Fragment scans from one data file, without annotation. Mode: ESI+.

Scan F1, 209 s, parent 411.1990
# | mz | Intensity (%)
1 | 411.199 | 100

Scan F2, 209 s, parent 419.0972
# | mz | Intensity (%)
1 | 419.097 | 100

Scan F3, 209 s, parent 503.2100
# | mz | Intensity (%)
1 | 499.215 | 2
2 | 503.210 | 100

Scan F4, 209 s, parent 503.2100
# | mz | Intensity (%)
1 | 55.912 | 5
2 | 69.928 | 4
3 | 71.050 | 4
4 | 83.011 | 11
5 | 84.019 | 5
6 | 95.011 | 6
7 | 156.039 | 6
8 | 184.034 | 11
9 | 185.042 | 13
10 | 201.037 | 22
11 | 203.053 | 10
12 | 228.966 | 4
13 | 241.068 | 4
14 | 259.078 | 8
15 | 331.100 | 11
16 | 345.114 | 4
17 | 401.177 | 8
18 | 503.211 | 100

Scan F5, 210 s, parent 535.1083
# | mz | Intensity (%)
1 | 535.108 | 100

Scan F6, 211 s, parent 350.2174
# | mz | Intensity (%)
1 | 350.217 | 100

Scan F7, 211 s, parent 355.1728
# | mz | Intensity (%)
1 | 355.173 | 100

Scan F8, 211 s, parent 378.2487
# | mz | Intensity (%)
1 | 378.249 | 100

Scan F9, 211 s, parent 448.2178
# | mz | Intensity (%)
1 | 444.223 | 3
2 | 448.218 | 100

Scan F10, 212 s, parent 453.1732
# | mz | Intensity (%)
1 | 449.177 | 4
2 | 453.173 | 100

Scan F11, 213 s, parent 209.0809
# | mz | Intensity (%)
1 | 209.081 | 100

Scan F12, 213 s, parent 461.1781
# | mz | Intensity (%)
1 | 461.178 | 100

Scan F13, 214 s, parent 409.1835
# | mz | Intensity (%)
1 | 409.183 | 100

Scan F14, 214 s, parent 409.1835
# | mz | Intensity (%)
1 | 72.268 | 3
2 | 96.838 | 3
3 | 136.153 | 1
4 | 247.130 | 1
5 | 409.183 | 100

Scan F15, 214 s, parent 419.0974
# | mz | Intensity (%)
1 | 419.097 | 100

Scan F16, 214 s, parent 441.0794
# | mz | Intensity (%)
1 | 441.079 | 100

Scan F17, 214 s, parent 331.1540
# | mz | Intensity (%)
1 | 331.154 | 100

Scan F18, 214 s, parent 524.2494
# | mz | Intensity (%)
1 | 524.249 | 100

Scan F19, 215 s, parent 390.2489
# | mz | Intensity (%)
1 | 390.249 | 100

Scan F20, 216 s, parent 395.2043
# | mz | Intensity (%)
1 | 395.205 | 100

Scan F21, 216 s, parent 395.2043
# | mz | Intensity (%)
1 | 96.834 | 2
2 | 395.205 | 100

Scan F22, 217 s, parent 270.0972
# | mz | Intensity (%)
1 | 270.097 | 100

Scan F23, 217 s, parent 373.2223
# | mz | Intensity (%)
1 | 373.222 | 100

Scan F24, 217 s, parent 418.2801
# | mz | Intensity (%)
1 | 418.280 | 100

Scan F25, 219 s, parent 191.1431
# | mz | Intensity (%)
1 | 191.143 | 100

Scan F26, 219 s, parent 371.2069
# | mz | Intensity (%)
1 | 371.207 | 100

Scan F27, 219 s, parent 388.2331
# | mz | Intensity (%)
1 | 388.233 | 100

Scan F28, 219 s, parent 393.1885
# | mz | Intensity (%)
1 | 393.189 | 100

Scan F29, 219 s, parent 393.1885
# | mz | Intensity (%)
1 | 393.188 | 100

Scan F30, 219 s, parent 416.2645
# | mz | Intensity (%)
1 | 416.265 | 100

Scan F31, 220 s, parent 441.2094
# | mz | Intensity (%)
1 | 441.210 | 100

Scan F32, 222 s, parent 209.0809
# | mz | Intensity (%)
1 | 209.081 | 100

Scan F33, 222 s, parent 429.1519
# | mz | Intensity (%)
1 | 429.152 | 100

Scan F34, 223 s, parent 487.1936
# | mz | Intensity (%)
1 | 487.194 | 100

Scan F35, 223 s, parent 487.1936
# | mz | Intensity (%)
1 | 242.983 | 4
2 | 363.002 | 4
3 | 382.140 | 6
4 | 402.145 | 4
5 | 412.148 | 13
6 | 445.465 | 4
7 | 487.194 | 100

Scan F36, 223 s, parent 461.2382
# | mz | Intensity (%)
1 | 461.238 | 100

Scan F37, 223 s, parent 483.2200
# | mz | Intensity (%)
1 | 483.220 | 100

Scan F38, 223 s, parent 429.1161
# | mz | Intensity (%)
1 | 429.116 | 100

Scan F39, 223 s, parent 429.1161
# | mz | Intensity (%)
1 | 138.082 | 4
2 | 181.061 | 4
3 | 227.029 | 4
4 | 232.071 | 28
5 | 429.111 | 100

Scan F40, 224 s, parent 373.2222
# | mz | Intensity (%)
1 | 373.222 | 100

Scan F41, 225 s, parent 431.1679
# | mz | Intensity (%)
1 | 431.168 | 100

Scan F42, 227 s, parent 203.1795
# | mz | Intensity (%)
1 | 203.180 | 100

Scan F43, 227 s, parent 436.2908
# | mz | Intensity (%)
1 | 436.291 | 100

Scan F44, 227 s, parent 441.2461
# | mz | Intensity (%)
1 | 440.250 | 1
2 | 441.246 | 100

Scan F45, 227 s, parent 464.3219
# | mz | Intensity (%)
1 | 464.322 | 100

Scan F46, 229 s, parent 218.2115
# | mz | Intensity (%)
1 | 218.211 | 100

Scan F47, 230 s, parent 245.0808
# | mz | Intensity (%)
1 | 245.081 | 100

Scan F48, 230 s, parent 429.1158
# | mz | Intensity (%)
1 | 429.116 | 100

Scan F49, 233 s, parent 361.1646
# | mz | Intensity (%)
1 | 361.164 | 100

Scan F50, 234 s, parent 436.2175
# | mz | Intensity (%)
1 | 436.218 | 100

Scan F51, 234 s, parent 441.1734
# | mz | Intensity (%)
1 | 441.173 | 100

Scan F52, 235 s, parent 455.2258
# | mz | Intensity (%)
1 | 455.226 | 100

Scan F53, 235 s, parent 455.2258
# | mz | Intensity (%)
1 | 75.937 | 3
2 | 293.172 | 100
3 | 342.672 | 3
4 | 455.225 | 86

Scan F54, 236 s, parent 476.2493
# | mz | Intensity (%)
1 | 476.249 | 100

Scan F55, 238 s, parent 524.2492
# | mz | Intensity (%)
1 | 524.249 | 100

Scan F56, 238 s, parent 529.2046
# | mz | Intensity (%)
1 | 529.205 | 100

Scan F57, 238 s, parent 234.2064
# | mz | Intensity (%)
1 | 234.206 | 100

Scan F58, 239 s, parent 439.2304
# | mz | Intensity (%)
1 | 439.230 | 100

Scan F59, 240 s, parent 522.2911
# | mz | Intensity (%)
1 | 522.291 | 100

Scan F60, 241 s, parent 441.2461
# | mz | Intensity (%)
1 | 441.246 | 100
